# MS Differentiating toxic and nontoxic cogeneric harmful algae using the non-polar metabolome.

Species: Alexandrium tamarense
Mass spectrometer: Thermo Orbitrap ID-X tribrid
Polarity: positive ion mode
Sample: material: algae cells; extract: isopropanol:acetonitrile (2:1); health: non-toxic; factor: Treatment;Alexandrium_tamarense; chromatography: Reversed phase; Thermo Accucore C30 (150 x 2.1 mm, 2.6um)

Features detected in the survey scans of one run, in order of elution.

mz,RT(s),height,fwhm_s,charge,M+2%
722.527,291,1.3e6,6,1,-
792.606,291,1.2e6,4,1,-
1141.940,291,1.2e6,4,1,38
711.522,291,8.9e5,7,-,-
694.496,291,7.5e5,7,-,-
1326.905,291,6.4e5,3,1,-
706.496,291,6.2e5,6,1,-
791.549,291,4.7e5,8,-,-
1325.900,291,4.5e5,6,-,-
173.448,291,4.3e5,8,-,-
749.539,291,3.5e5,6,-,-
1070.757,291,3.3e5,5,1,-
1398.989,292,1.9e6,4,1,58
632.525,292,1.7e6,6,1,-
721.507,292,9.2e5,7,1,25
173.449,292,6.6e5,7,-,-
607.391,292,5.2e5,3,1,-
1384.974,292,4.5e5,4,1,63
1356.942,292,3.2e5,4,1,-
1295.975,292,3.1e5,4,-,-
906.682,292,4.8e5,5,1,-
808.630,293,6.6e5,6,1,22
701.410,293,4.7e5,7,1,-
1075.713,294,3.5e5,6,1,-
758.572,295,8.3e5,4,1,15
732.557,297,3.5e5,5,1,-
458.420,297,3.2e5,16,-,-
731.666,297,5.0e5,5,1,14
984.692,298,5.3e5,4,1,22
1054.771,298,4.7e5,6,1,31
778.559,298,4.6e5,4,1,-
1068.786,298,3.8e5,6,1,27
870.682,298,2.4e6,4,1,17
582.509,299,2.1e6,4,1,6
478.389,299,1.6e6,21,-,-
587.465,299,1.4e6,4,1,8
436.342,299,1.2e6,21,1,-
416.373,299,4.1e5,16,-,-
581.617,299,3.1e5,2,-,-
479.493,300,1.6e6,5,1,6
566.598,300,1.5e6,5,1,6
826.557,300,7.3e5,6,1,15
1030.771,300,4.5e5,5,1,27
907.713,300,3.5e5,4,1,20
960.692,300,3.2e5,4,1,18
580.614,300,8.5e5,6,-,-
848.539,300,3.7e5,6,1,-
656.525,301,7.7e5,7,1,12
682.541,302,1.5e6,6,1,13
687.496,302,8.2e5,5,1,11
492.405,302,8.0e5,20,-,-
770.651,302,6.7e5,5,1,13
661.480,302,4.8e5,6,1,10
479.392,303,5.1e5,13,-,-
735.727,303,1.4e6,5,1,12
413.266,305,1.0e6,21,-,-
692.619,305,7.5e5,5,1,12
637.480,305,6.7e5,5,1,10
706.635,305,5.5e5,4,1,14
996.792,305,3.3e5,4,1,16
632.525,305,1.2e6,5,1,8
679.598,306,3.3e5,5,1,12
696.650,307,9.0e5,4,1,11
705.614,308,5.3e5,6,1,-
393.298,308,4.4e5,21,-,-
1006.770,309,6.1e5,4,1,32
800.617,309,3.8e5,5,1,17
1020.786,309,3.7e5,4,1,25
936.692,309,3.2e5,5,1,16
620.682,309,5.2e5,6,1,-
479.392,309,4.2e5,9,-,-
572.525,309,3.8e5,4,1,-
684.203,310,2.7e6,4,1,31
658.541,312,3.2e5,8,-,-
761.677,312,8.7e5,6,1,16
663.454,312,5.9e5,6,1,-
1263.737,313,4.7e5,5,1,29
741.575,313,1.4e6,5,1,15
763.557,313,4.1e5,4,1,-
1056.786,314,1.3e6,5,1,28
1070.802,314,8.3e5,5,1,40
991.663,314,4.4e5,3,1,19
655.538,314,4.0e5,4,1,-
582.593,314,1.1e6,4,1,11
1014.739,314,7.2e5,4,1,23
952.766,314,5.1e5,4,1,21
736.620,314,3.6e5,5,1,-
559.517,314,3.5e5,3,1,-
678.614,314,3.3e5,3,1,-
624.640,315,2.2e6,4,1,9
638.656,315,1.9e6,4,1,13
986.708,315,1.4e6,5,1,23
1068.669,315,8.3e5,4,1,23
590.514,315,4.4e5,4,1,-
537.535,315,3.0e6,4,1,7
636.556,315,1.6e6,4,1,10
928.663,315,8.0e5,3,1,17
629.454,315,7.4e5,4,1,-
794.591,315,6.7e5,4,1,16
574.491,315,6.2e5,3,1,-
681.468,315,5.5e5,4,1,-
633.556,315,5.5e5,3,1,-
977.600,315,4.7e5,4,1,-
562.483,315,3.5e5,4,1,-
1010.708,316,3.9e5,4,1,-
591.498,317,2.3e6,4,1,-
573.488,317,1.8e6,4,1,9
313.274,317,5.4e5,4,-,-
335.258,317,5.2e5,4,1,-
652.532,317,3.9e5,4,1,-
1199.016,317,3.8e5,3,1,33
800.604,317,1.1e6,2,1,16
1815.212,317,6.5e5,4,1,76
814.619,317,4.5e5,3,-,-
1587.133,317,3.4e5,3,1,-
799.605,317,3.0e5,5,-,-
522.597,318,6.5e5,4,1,-
1545.087,318,6.3e5,4,1,72
1092.807,318,3.1e5,4,1,-
1500.029,318,1.4e6,4,1,67
954.595,318,1.1e6,6,1,27
792.575,318,9.1e5,4,1,9
1483.022,318,7.9e5,4,1,24
982.627,318,5.6e5,8,1,-
951.690,318,3.2e5,13,-,-
894.529,319,1.4e6,4,-,-
1482.019,319,5.3e5,3,-,-
1142.823,319,3.5e5,6,1,-
560.471,319,3.5e5,5,-,-
1024.673,319,3.1e5,5,1,-
1840.050,319,1.0e6,5,1,-
532.439,319,7.9e5,4,1,-
659.572,319,7.8e5,5,1,14
1905.173,319,5.4e5,5,1,-
1013.659,319,5.3e5,6,1,-
173.449,319,3.7e5,8,-,-
634.541,320,1.6e6,5,1,13
1727.121,320,1.2e6,4,1,79
1088.834,320,5.9e5,4,1,37
515.413,320,3.5e5,5,1,-
1548.027,320,3.0e5,4,1,-
840.573,321,4.9e5,6,1,-
887.569,321,4.0e5,7,1,27
950.687,321,4.0e5,14,-,-
999.653,321,3.3e5,4,-,-
1572.027,322,2.0e6,3,1,67
760.588,322,1.6e6,4,1,17
564.535,322,1.2e6,4,1,-
546.525,322,4.0e5,3,1,-
1595.103,323,4.3e5,3,1,65
756.635,324,1.8e6,5,1,15
526.519,324,1.6e6,4,1,-
714.521,324,3.9e5,4,1,-
679.470,324,8.4e5,7,-,-
908.740,324,6.3e5,4,1,-
685.551,324,5.1e5,4,-,-
1028.654,324,4.7e5,5,-,-
311.237,324,3.3e5,4,-,-
728.619,324,3.2e5,7,1,-
641.514,325,3.1e6,5,1,11
313.274,325,2.5e6,5,1,-
623.503,325,1.6e6,4,1,-
731.484,325,4.6e5,8,-,-
1588.021,325,1.0e6,4,1,76
881.542,325,5.0e5,3,1,-
1566.039,326,1.9e6,4,1,81
1850.057,326,1.6e6,4,1,-
1299.047,326,8.2e5,4,1,27
1653.144,326,4.5e5,3,1,104
1611.097,326,4.4e5,3,1,93
702.547,326,4.4e5,5,1,-
173.449,326,3.6e5,7,-,-
385.274,326,3.6e5,7,1,-
680.473,326,3.4e5,7,1,-
947.514,326,2.1e6,6,1,22
970.590,326,5.2e5,4,1,-
939.548,326,4.0e5,7,-,-
910.524,326,3.5e5,3,-,-
779.565,327,1.3e6,5,1,12
868.535,327,6.5e5,4,1,-
1330.018,328,1.2e6,4,1,48
632.525,328,3.9e5,6,-,-
339.289,328,3.9e5,6,-,-
923.554,328,7.8e5,4,1,-
667.530,328,5.7e5,4,1,-
948.671,328,4.9e5,11,1,-
940.551,328,3.1e5,7,1,-
712.588,329,2.3e6,5,1,-
923.517,329,4.3e5,7,-,-
693.614,329,3.9e5,6,-,-
1356.034,329,3.7e5,3,1,48
719.630,329,9.8e5,5,1,18
539.587,329,5.7e5,7,1,-
553.603,329,3.5e5,9,1,-
956.755,330,8.5e5,4,1,19
886.677,330,6.8e5,4,1,21
705.486,330,3.0e5,6,1,-
815.559,330,1.5e6,5,1,15
838.634,330,9.2e5,4,1,17
970.770,330,5.3e5,4,1,23
1012.724,330,3.5e5,4,1,-
914.708,330,3.4e5,4,1,22
478.389,331,1.9e6,11,1,-
889.511,331,5.3e5,4,1,-
1082.802,331,4.4e5,6,1,33
1096.817,331,3.0e5,6,1,32
638.514,331,1.0e6,5,1,11
492.405,331,8.8e5,12,-,-
750.559,331,4.3e5,18,-,-
615.438,332,2.1e6,4,1,10
478.498,334,7.9e5,4,1,-
393.298,334,4.4e5,9,-,-
413.266,335,1.1e6,9,1,-
864.714,335,6.0e5,4,1,17
416.373,336,3.9e5,13,-,-
437.345,336,3.3e5,12,1,-
563.465,337,1.4e6,3,1,8
1103.940,337,7.8e5,3,1,28
483.516,338,4.3e5,2,-,-
558.509,338,4.2e5,6,1,-
1471.155,338,4.1e5,3,1,48
1129.955,339,5.7e5,5,1,36
1066.654,339,3.9e5,6,1,-
998.666,339,9.9e5,5,1,24
1497.171,340,1.1e6,3,1,54
1816.387,340,7.7e5,3,1,55
549.488,340,6.1e5,4,1,-
1069.982,340,5.8e5,5,1,-
173.448,340,5.0e5,4,-,-
931.181,340,3.5e5,5,-,-
584.525,341,2.8e6,4,1,13
906.683,341,3.7e5,4,1,-
925.532,341,3.2e5,5,1,-
1155.971,341,1.8e6,3,1,30
832.606,341,9.5e5,4,1,-
962.011,341,8.2e5,6,1,20
673.588,341,8.0e5,4,1,13
1042.792,341,4.5e5,4,-,-
891.527,341,3.1e5,7,-,-
589.480,342,2.5e6,5,1,8
526.567,342,1.1e6,7,1,-
503.491,342,1.0e6,6,1,-
879.600,342,8.2e5,5,1,-
925.568,342,7.5e5,4,-,-
554.598,342,5.8e5,6,1,-
695.570,342,5.6e5,4,1,-
871.787,342,5.5e5,7,-,-
718.646,342,4.4e5,3,1,-
926.571,343,7.5e5,4,1,16
525.547,343,4.6e5,7,-,-
507.525,343,1.6e6,4,1,-
594.630,343,8.9e5,4,1,-
715.527,343,7.3e5,5,1,17
608.645,343,6.5e5,3,1,-
974.539,343,5.9e5,4,1,-
665.533,343,5.0e5,4,1,-
928.723,343,3.6e5,5,1,-
738.603,343,3.5e5,4,1,-
1330.018,343,3.3e5,3,1,49
1016.755,344,8.5e5,6,1,25
634.541,344,6.3e5,6,1,-
660.577,344,3.8e5,6,1,-
1417.123,344,3.6e5,3,1,54
1848.241,344,3.5e5,4,1,46
660.556,344,2.4e6,5,1,12
1058.802,344,2.0e6,4,1,33
988.723,344,1.9e6,5,1,23
755.591,344,1.4e6,4,1,17
1072.817,344,1.3e6,4,1,29
950.636,344,8.9e5,4,1,23
1420.049,344,7.4e5,3,1,50
665.512,344,7.1e5,4,1,-
778.667,344,6.2e5,5,1,-
993.679,344,5.6e5,4,1,28
852.517,344,3.8e5,4,-,-
733.609,345,1.8e6,4,1,14
820.714,345,5.9e5,4,1,-
871.499,345,3.7e5,4,1,22
834.730,345,3.5e5,6,1,-
936.621,345,1.4e6,4,1,24
961.530,346,2.4e6,6,1,20
766.577,346,1.0e6,7,1,20
1878.088,346,7.0e5,4,1,-
1029.517,346,3.2e5,6,1,24
1038.739,348,2.9e6,4,1,27
820.687,348,5.0e5,4,1,-
1122.833,349,2.7e6,5,1,33
1066.770,349,1.7e6,4,1,26
1043.695,349,1.1e6,4,1,23
566.551,349,2.0e6,5,1,7
588.533,349,8.0e5,4,1,9
548.540,349,5.9e5,5,1,11
653.656,349,3.3e5,5,1,-
758.222,351,2.4e6,5,1,40
806.591,351,4.4e5,6,1,18
1208.003,352,3.9e5,4,1,34
568.530,352,3.4e5,4,1,-
984.606,352,4.9e5,4,1,22
1061.644,352,3.3e5,4,1,31
523.472,352,3.2e5,4,1,-
615.496,353,2.0e6,4,1,9
763.759,353,1.1e6,6,1,12
594.630,353,3.8e5,5,1,-
974.539,354,1.0e6,5,1,20
507.525,354,4.2e5,6,1,-
636.556,356,3.2e5,4,1,-
865.511,358,3.4e5,5,1,17
762.603,359,3.1e5,5,1,23
958.771,360,1.9e6,4,1,20
972.786,360,1.3e6,4,1,21
888.693,360,8.5e5,4,1,18
916.724,360,6.2e5,4,1,23
893.648,360,6.1e5,4,1,17
973.566,362,1.6e6,5,1,20
951.584,363,1.2e6,5,1,18
891.527,363,7.5e5,5,1,21
1038.689,363,5.8e5,5,1,30
393.298,363,4.2e5,22,1,-
1084.839,363,4.1e5,5,1,30
1052.705,363,3.9e5,5,1,26
982.771,364,3.3e5,6,1,-
966.739,365,1.1e6,6,1,19
413.266,365,1.1e6,26,1,-
1022.802,365,2.2e6,6,1,26
938.708,365,1.7e6,6,1,18
943.663,365,1.0e6,6,1,20
980.797,365,4.4e5,4,1,21
800.604,366,3.3e5,2,1,-
590.548,368,2.1e6,4,1,8
655.671,368,6.8e5,4,1,10
669.687,368,4.7e5,4,1,12
683.570,368,3.0e5,4,1,-
646.577,369,3.2e5,6,1,-
709.586,369,5.4e5,4,1,14
653.675,369,3.4e5,2,-,-
774.709,370,4.9e5,5,1,12
661.588,370,3.3e5,5,1,-
652.672,370,1.5e6,6,1,-
687.604,370,1.1e6,4,1,13
766.577,370,3.7e5,4,1,-
666.687,371,1.6e6,6,1,12
891.527,371,1.4e6,5,1,20
973.566,371,4.2e5,4,1,-
1956.133,371,3.5e5,4,1,-
907.522,372,3.0e6,4,1,21
1934.151,372,2.0e6,4,1,-
610.625,372,6.8e5,5,1,-
1082.715,372,6.0e5,5,1,-
820.607,372,5.7e5,5,1,19
1057.549,372,5.3e5,6,1,28
1432.833,372,5.2e5,4,1,32
636.556,372,3.6e5,4,1,-
950.687,372,4.6e5,4,1,-
1040.669,372,3.8e5,6,1,32
1011.617,372,3.1e5,6,1,44
1116.771,373,4.2e5,4,1,29
1415.806,373,3.7e5,4,1,41
945.610,373,3.6e5,4,-,-
952.724,374,4.5e5,4,1,23
882.551,374,3.6e5,5,1,30
957.680,374,3.2e5,4,1,21
837.517,375,6.8e5,4,1,21
936.771,375,5.4e5,4,1,21
800.604,376,3.7e5,3,-,-
1060.818,377,1.0e6,5,1,29
1074.833,377,6.5e5,4,1,29
1018.770,377,3.3e5,4,1,19
990.739,377,5.3e5,5,1,24
959.494,379,2.0e6,4,1,40
925.488,379,1.2e6,4,1,38
1030.604,379,5.8e5,4,1,41
1044.619,379,4.6e5,4,1,32
984.786,380,1.2e6,4,1,23
998.802,380,7.8e5,4,1,30
691.527,380,7.7e5,6,1,11
914.708,380,6.8e5,4,1,21
965.481,380,5.9e5,5,1,41
1086.833,380,4.3e5,4,1,34
942.739,380,4.3e5,4,1,28
686.572,380,2.6e6,6,1,12
908.755,380,1.1e6,4,1,19
922.771,380,5.9e5,4,1,-
838.677,380,5.1e5,4,1,22
866.708,380,3.5e5,4,1,24
393.298,380,3.3e5,10,-,-
649.517,380,3.2e5,4,1,-
919.664,380,3.1e5,5,1,-
644.561,381,7.2e5,4,1,12
900.729,381,3.2e5,4,1,-
590.551,381,3.0e5,5,1,-
1008.786,381,6.7e5,4,1,-
677.656,381,3.3e5,4,1,-
480.514,382,1.6e6,6,1,8
567.619,382,5.1e5,4,1,-
938.708,382,4.2e5,5,1,-
1022.802,382,4.1e5,5,1,27
581.634,382,3.0e5,4,1,-
1554.106,382,6.1e5,4,1,56
1136.849,382,3.4e5,4,1,31
1166.787,384,1.8e6,4,1,29
